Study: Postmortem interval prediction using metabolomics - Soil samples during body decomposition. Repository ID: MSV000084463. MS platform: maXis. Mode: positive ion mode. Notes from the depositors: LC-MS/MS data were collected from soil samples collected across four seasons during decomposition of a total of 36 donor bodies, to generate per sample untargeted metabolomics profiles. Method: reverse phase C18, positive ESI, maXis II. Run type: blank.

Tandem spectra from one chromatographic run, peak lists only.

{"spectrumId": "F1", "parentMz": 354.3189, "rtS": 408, "ions": [[95.0162, 367], [99.0643, 301], [117.0751, 283], [131.0905, 385], [233.0843, 277], [234.0803, 144], [284.7798, 156], [287.1973, 289], [296.2848, 271], [313.2537, 518], [313.2915, 602], [318.2053, 199], [324.9863, 229], [331.2368, 403], [331.2885, 295], [331.3090, 427], [332.3029, 632], [333.2003, 512], [349.3248, 301], [350.2563, 349], [354.3167, 999]]}

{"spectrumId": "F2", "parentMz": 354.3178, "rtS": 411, "ions": [[95.0186, 600], [182.1193, 566], [203.1352, 510], [222.0471, 388], [313.2123, 477], [313.2763, 222], [313.3041, 411], [331.2044, 322], [331.2743, 500], [331.3097, 999], [332.2974, 588], [352.2664, 300], [354.3160, 655]]}

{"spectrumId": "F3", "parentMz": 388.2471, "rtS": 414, "ions": [[100.0666, 20], [110.0677, 116], [115.9722, 33], [176.0967, 105], [194.1164, 83], [216.0663, 89], [216.0893, 112], [276.0953, 121], [277.1129, 80], [388.2469, 999]]}

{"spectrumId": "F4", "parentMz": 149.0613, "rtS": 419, "ions": [[105.0323, 196], [106.0366, 119], [122.0599, 89], [149.0591, 999]]}

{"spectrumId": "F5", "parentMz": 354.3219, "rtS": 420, "ions": [[99.0639, 335], [121.1050, 367], [149.1286, 287], [212.1407, 96], [251.1643, 271], [274.2842, 207], [303.1861, 340], [305.1721, 138], [313.2825, 468], [330.0545, 255], [331.2417, 128], [331.3144, 999], [332.2311, 101], [332.3148, 165], [352.0780, 234], [354.3250, 468]]}

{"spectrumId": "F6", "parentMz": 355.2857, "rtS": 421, "ions": [[111.1093, 170], [207.1312, 148], [218.9097, 104], [222.0643, 176], [226.1872, 129], [232.1495, 206], [233.0146, 85], [235.2441, 200], [239.0285, 118], [247.2116, 93], [294.0462, 93], [295.0331, 107], [295.2891, 110], [313.2905, 112], [314.3078, 118], [331.2595, 217], [331.3013, 445], [332.2832, 189], [332.3255, 195], [353.0861, 99], [353.2160, 104], [355.2807, 999]]}

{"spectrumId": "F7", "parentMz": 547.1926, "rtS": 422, "ions": [[233.0757, 167], [233.1001, 37], [234.0628, 30], [235.0875, 38], [255.9904, 29], [299.9254, 30], [337.0023, 69], [337.1052, 999], [338.0603, 38], [338.1005, 118], [339.0936, 27], [340.0847, 25], [366.1495, 30], [372.1512, 30], [381.1211, 25], [484.1246, 25]]}

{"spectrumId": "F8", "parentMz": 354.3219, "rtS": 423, "ions": [[101.0427, 87], [117.0659, 66], [121.0635, 87], [125.1396, 73], [149.0912, 68], [222.0479, 99], [234.0693, 105], [243.0452, 71], [245.1544, 79], [247.8672, 64], [261.2289, 108], [313.2515, 111], [313.2969, 188], [314.2840, 54], [315.0667, 60], [331.2235, 96], [331.2551, 160], [331.2984, 999], [332.3069, 197], [350.3213, 58], [352.3200, 64], [354.3210, 450]]}

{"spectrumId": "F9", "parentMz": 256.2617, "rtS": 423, "ions": [[195.1806, 74], [219.2216, 44], [256.2591, 999]]}

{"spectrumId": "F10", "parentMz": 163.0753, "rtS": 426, "ions": [[105.0328, 415], [163.0770, 999]]}

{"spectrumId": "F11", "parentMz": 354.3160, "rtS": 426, "ions": [[93.0222, 297], [97.0372, 234], [135.0911, 270], [145.0971, 198], [147.0833, 220], [161.1276, 324], [170.1496, 252], [218.0543, 320], [226.9381, 180], [231.1348, 274], [233.2005, 351], [275.2471, 243], [312.9828, 162], [313.2794, 320], [331.2539, 230], [331.3030, 815], [332.2711, 185], [332.3173, 396], [333.3224, 175], [338.3534, 266], [349.3215, 500], [354.3136, 999]]}

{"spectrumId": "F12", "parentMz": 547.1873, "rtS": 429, "ions": [[233.0809, 152], [234.0880, 49], [235.0914, 39], [250.0721, 39], [265.1064, 28], [290.9221, 24], [337.0163, 51], [337.1028, 999], [338.1078, 175], [339.0921, 44], [339.1212, 43], [340.1391, 22], [365.1330, 39], [366.1423, 36], [375.2357, 33], [431.0468, 35], [447.2888, 45], [545.4075, 64]]}

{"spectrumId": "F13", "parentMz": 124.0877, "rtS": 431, "ions": [[115.9554, 39], [124.0866, 999]]}

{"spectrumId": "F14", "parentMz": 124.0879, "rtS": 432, "ions": [[123.0877, 47], [124.0616, 118], [124.0875, 999], [124.2645, 49], [124.3420, 23]]}

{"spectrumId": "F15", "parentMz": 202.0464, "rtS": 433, "ions": [[107.0865, 230], [159.9175, 182], [165.0954, 163], [167.1099, 123], [202.0481, 999]]}

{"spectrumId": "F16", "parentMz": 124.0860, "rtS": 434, "ions": [[79.0541, 79], [124.0889, 999]]}

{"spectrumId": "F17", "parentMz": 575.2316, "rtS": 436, "ions": [[163.1537, 68], [165.9164, 40], [224.8909, 40], [233.0769, 57], [244.1106, 86], [261.0656, 82], [261.1118, 661], [327.1915, 79], [337.1082, 878], [338.1083, 251], [338.1420, 53], [365.1387, 999], [366.0746, 71], [366.1218, 174], [366.1522, 194], [368.1582, 110], [371.9238, 88], [373.1819, 33], [457.0650, 93], [547.9954, 62]]}

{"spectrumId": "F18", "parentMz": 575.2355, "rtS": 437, "ions": [[229.8597, 42], [231.0372, 65], [233.0206, 69], [233.0754, 127], [243.1048, 38], [261.0588, 58], [261.1087, 329], [262.1148, 46], [337.0635, 179], [337.1052, 629], [338.1118, 136], [338.7005, 60], [339.2173, 72], [340.3573, 40], [365.0598, 48], [365.1359, 999], [366.1365, 205], [367.1041, 80], [389.2612, 34], [433.1074, 37], [435.3033, 46], [530.9744, 62]]}

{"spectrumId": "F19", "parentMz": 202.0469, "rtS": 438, "ions": [[201.0639, 79], [202.0150, 291], [202.0451, 999], [202.0976, 226]]}

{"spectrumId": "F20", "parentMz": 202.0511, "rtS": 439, "ions": [[156.1393, 218], [161.1940, 80], [176.8806, 323], [187.1019, 176], [202.0479, 999]]}

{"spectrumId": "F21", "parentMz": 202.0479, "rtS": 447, "ions": [[183.1009, 222], [202.0487, 999]]}

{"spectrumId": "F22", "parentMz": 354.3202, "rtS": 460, "ions": [[87.0219, 83], [97.0987, 89], [98.0484, 164], [113.0491, 94], [113.0792, 65], [131.0867, 98], [195.2056, 150], [240.0492, 144], [250.2195, 76], [259.9738, 81], [313.2621, 96], [313.2992, 122], [329.2510, 66], [330.1681, 92], [331.2226, 102], [331.2720, 214], [331.3102, 659], [332.3113, 137], [333.2842, 74], [333.3151, 66], [352.0760, 92], [354.3166, 999]]}

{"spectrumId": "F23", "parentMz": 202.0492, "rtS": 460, "ions": [[136.0125, 57], [183.1366, 169], [202.0527, 999]]}

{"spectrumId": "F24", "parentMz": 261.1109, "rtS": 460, "ions": [[139.0538, 999]]}

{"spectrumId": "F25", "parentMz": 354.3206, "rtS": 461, "ions": [[101.0466, 137], [102.0614, 137], [121.0705, 144], [131.0893, 227], [153.1595, 101], [158.9701, 101], [163.1033, 117], [183.2037, 72], [217.7643, 40], [230.1230, 117], [251.2679, 178], [257.2068, 40], [281.7624, 40], [313.2872, 119], [314.2513, 72], [315.2878, 79], [331.3020, 999], [332.2572, 79], [332.3114, 196], [333.3199, 155], [352.1931, 99], [354.3196, 742]]}

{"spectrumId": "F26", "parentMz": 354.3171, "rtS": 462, "ions": [[99.0437, 141], [117.0749, 150], [124.0735, 200], [129.0774, 123], [135.0844, 162], [153.0957, 88], [219.1649, 118], [231.0455, 191], [301.2542, 97], [313.2967, 244], [314.8529, 53], [331.1236, 156], [331.2352, 79], [331.2790, 585], [331.3047, 743], [332.2374, 129], [332.2964, 267], [333.2760, 103], [349.3170, 185], [352.1147, 109], [352.3581, 76], [354.3183, 999]]}

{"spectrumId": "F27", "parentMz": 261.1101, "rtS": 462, "ions": [[215.0827, 20], [261.1129, 999]]}

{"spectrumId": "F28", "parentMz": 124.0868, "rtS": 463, "ions": [[123.0556, 39], [123.0935, 51], [124.0322, 59], [124.0868, 999]]}

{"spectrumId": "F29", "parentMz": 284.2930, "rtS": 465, "ions": [[99.0797, 85], [102.0565, 60], [102.0958, 73], [135.1205, 68], [171.1223, 60], [172.1200, 63], [177.1520, 45], [185.1439, 62], [227.1003, 30], [237.9740, 45], [244.1323, 46], [247.1651, 73], [247.2334, 66], [250.9299, 22], [265.1335, 67], [265.2477, 73], [268.1982, 90], [284.2914, 999]]}

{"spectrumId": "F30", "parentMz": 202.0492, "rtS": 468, "ions": [[153.9459, 165], [162.9575, 60], [177.9677, 40], [187.0821, 129], [202.0500, 999]]}

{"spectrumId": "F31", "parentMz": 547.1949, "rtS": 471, "ions": [[126.0645, 24], [233.0822, 458], [248.9917, 38], [261.1156, 58], [261.9507, 32], [263.0538, 54], [293.9720, 77], [308.1018, 46], [313.0219, 32], [337.0251, 56], [337.1143, 999], [337.1915, 56], [337.3056, 24], [338.0071, 54], [338.1130, 370], [339.1151, 106], [358.3783, 29], [366.1408, 53], [393.9113, 24], [527.5021, 40], [536.3854, 24]]}

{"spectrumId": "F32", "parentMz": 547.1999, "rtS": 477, "ions": [[231.0537, 30], [233.0433, 61], [233.0796, 145], [279.1033, 36], [308.1611, 80], [336.7446, 23], [336.8785, 44], [337.0404, 141], [337.1043, 999], [337.2513, 61], [338.0547, 41], [338.1173, 229], [365.1146, 55], [366.1536, 26], [370.1065, 45], [531.0023, 49], [545.3066, 54]]}

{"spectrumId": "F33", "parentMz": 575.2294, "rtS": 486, "ions": [[163.0759, 68], [233.0747, 158], [233.1063, 37], [234.0824, 110], [261.1077, 456], [263.1219, 84], [291.7621, 93], [307.8174, 53], [337.0999, 886], [338.1080, 630], [363.8391, 90], [365.1300, 999], [366.1333, 135], [427.2679, 96], [467.2492, 68], [557.4133, 70], [573.0809, 87]]}

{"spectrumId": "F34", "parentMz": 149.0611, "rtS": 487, "ions": [[105.0348, 328], [149.0590, 999]]}

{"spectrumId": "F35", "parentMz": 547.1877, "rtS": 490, "ions": [[233.0742, 247], [234.0730, 83], [235.1095, 55], [335.9337, 25], [336.9459, 41], [336.9898, 63], [337.0994, 999], [338.0339, 53], [338.1054, 525], [339.1105, 105], [365.0922, 74], [365.1317, 24], [400.3852, 56], [424.1064, 25], [489.2972, 59], [522.9888, 53], [526.3110, 41], [544.3251, 81], [544.3710, 42], [545.3095, 34], [545.3520, 52]]}

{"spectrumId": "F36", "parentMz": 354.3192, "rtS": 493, "ions": [[99.0624, 92], [111.0615, 87], [113.0793, 123], [117.0760, 116], [131.0883, 101], [133.0913, 112], [147.0891, 228], [218.9140, 94], [233.0796, 130], [251.2777, 89], [292.9514, 107], [293.0933, 161], [302.2655, 112], [312.2623, 85], [313.2560, 201], [313.2910, 442], [331.3054, 726], [332.2986, 179], [349.3115, 252], [350.3083, 114], [350.3291, 130], [354.3232, 999]]}

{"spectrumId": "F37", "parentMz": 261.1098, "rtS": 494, "ions": [[232.1407, 74], [261.1127, 999]]}

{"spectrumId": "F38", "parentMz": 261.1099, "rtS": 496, "ions": [[236.8937, 67], [261.1061, 999]]}

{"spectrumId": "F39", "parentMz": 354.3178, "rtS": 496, "ions": [[117.0677, 156], [118.0793, 186], [122.0666, 132], [129.0779, 171], [211.2421, 165], [295.2776, 132], [313.2388, 204], [313.2940, 339], [314.2752, 66], [331.2996, 873], [332.3087, 378], [344.1832, 54], [349.2965, 144], [352.2048, 60], [352.2225, 102], [354.3201, 999]]}

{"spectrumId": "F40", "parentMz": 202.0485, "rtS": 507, "ions": [[106.0320, 127], [141.9415, 101], [161.0109, 145], [202.0465, 999]]}

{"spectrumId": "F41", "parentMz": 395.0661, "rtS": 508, "ions": [[114.0913, 112], [155.1192, 202], [191.0753, 75], [198.1880, 107], [209.1490, 98], [241.1823, 83], [317.3402, 55], [321.2999, 187], [337.0988, 999], [338.1152, 202], [352.2860, 118], [393.2433, 173], [393.3281, 135]]}

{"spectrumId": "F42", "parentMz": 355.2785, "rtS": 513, "ions": [[279.2438, 70], [282.9716, 73], [353.0892, 122], [353.2072, 123], [355.2834, 999]]}

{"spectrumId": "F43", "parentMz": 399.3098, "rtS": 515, "ions": [[337.0741, 999], [337.1011, 999], [338.1017, 742]]}

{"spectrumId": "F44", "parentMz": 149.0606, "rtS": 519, "ions": [[105.0307, 131], [149.0609, 999]]}

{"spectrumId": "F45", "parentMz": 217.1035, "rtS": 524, "ions": [[217.0679, 78], [217.1085, 999], [217.1706, 192]]}

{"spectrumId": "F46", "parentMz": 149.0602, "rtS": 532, "ions": [[105.0339, 252], [149.0635, 999]]}

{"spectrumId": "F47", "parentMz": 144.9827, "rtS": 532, "ions": [[103.9532, 280], [105.9453, 125], [121.9653, 397], [144.9865, 999]]}

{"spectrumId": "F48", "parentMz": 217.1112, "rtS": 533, "ions": [[191.9574, 104], [199.0760, 161], [217.1082, 999]]}

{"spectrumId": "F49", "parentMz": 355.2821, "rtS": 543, "ions": [[81.0676, 164], [198.8237, 39], [222.0178, 93], [261.1457, 174], [296.2697, 108], [303.7388, 45], [311.2268, 103], [337.2793, 110], [353.2563, 323], [355.2857, 999]]}

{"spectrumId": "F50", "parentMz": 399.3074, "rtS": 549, "ions": [[149.0474, 141], [261.1165, 104], [271.2353, 79], [287.2631, 67], [320.8963, 127], [337.1045, 162], [337.3375, 44], [358.9503, 127], [392.9016, 37], [397.2968, 69], [399.3028, 999]]}

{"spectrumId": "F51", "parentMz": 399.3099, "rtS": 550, "ions": [[118.1127, 22], [131.1517, 21], [142.1291, 21], [163.0450, 59], [163.0717, 50], [209.0846, 45], [210.9909, 21], [299.1609, 58], [337.0922, 44], [337.1132, 61], [339.3385, 61], [371.2726, 27], [397.2724, 27], [399.3114, 999]]}

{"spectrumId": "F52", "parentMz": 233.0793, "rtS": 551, "ions": [[120.9247, 77], [191.9103, 136], [215.1402, 115], [233.0776, 999]]}

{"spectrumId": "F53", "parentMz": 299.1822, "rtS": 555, "ions": [[109.1059, 249], [153.9584, 76], [178.1354, 232], [207.1062, 219], [255.0740, 110], [265.1384, 211], [278.3021, 232], [279.1763, 219], [279.2231, 110], [280.1911, 156], [281.1979, 148], [299.1849, 999]]}

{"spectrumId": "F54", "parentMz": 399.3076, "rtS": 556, "ions": [[95.0512, 389], [163.0790, 389], [176.1357, 505], [238.0808, 210], [299.1440, 999], [305.0794, 126], [305.2090, 221], [323.2458, 662], [337.1155, 505], [339.1970, 610], [352.2987, 189], [397.2819, 294], [397.4052, 536], [397.4431, 400]]}

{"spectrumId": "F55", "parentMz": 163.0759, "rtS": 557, "ions": [[105.0321, 203], [106.0428, 147], [163.0790, 999]]}

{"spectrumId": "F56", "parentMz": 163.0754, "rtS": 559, "ions": [[105.0330, 497], [106.0325, 145], [163.0718, 999]]}

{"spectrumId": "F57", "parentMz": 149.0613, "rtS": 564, "ions": [[86.0712, 38], [105.0266, 178], [149.0612, 999]]}

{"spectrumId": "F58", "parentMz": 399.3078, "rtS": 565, "ions": [[105.0106, 75], [165.1257, 82], [173.1457, 89], [199.0901, 75], [233.0598, 71], [337.0584, 74], [337.0976, 40], [338.1087, 52], [382.2690, 74], [397.3003, 107], [399.3079, 999]]}

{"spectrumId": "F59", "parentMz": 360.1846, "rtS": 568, "ions": [[105.0310, 148], [135.0451, 228], [163.0356, 140], [163.0762, 999], [164.0455, 209], [164.0812, 604], [255.2375, 247], [298.2777, 190], [308.0511, 201]]}

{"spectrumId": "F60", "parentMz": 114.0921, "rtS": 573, "ions": [[84.0807, 196], [114.0920, 999]]}

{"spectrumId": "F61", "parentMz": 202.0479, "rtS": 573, "ions": [[87.0319, 206], [132.1007, 132], [184.1309, 111], [202.0495, 999]]}

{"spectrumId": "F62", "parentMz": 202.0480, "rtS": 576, "ions": [[200.9365, 114], [201.1114, 123], [201.9659, 134], [202.0458, 999]]}

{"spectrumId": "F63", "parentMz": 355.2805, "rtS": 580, "ions": [[143.0240, 79], [208.0565, 116], [222.0316, 22], [295.1478, 43], [297.1664, 69], [355.2831, 999]]}
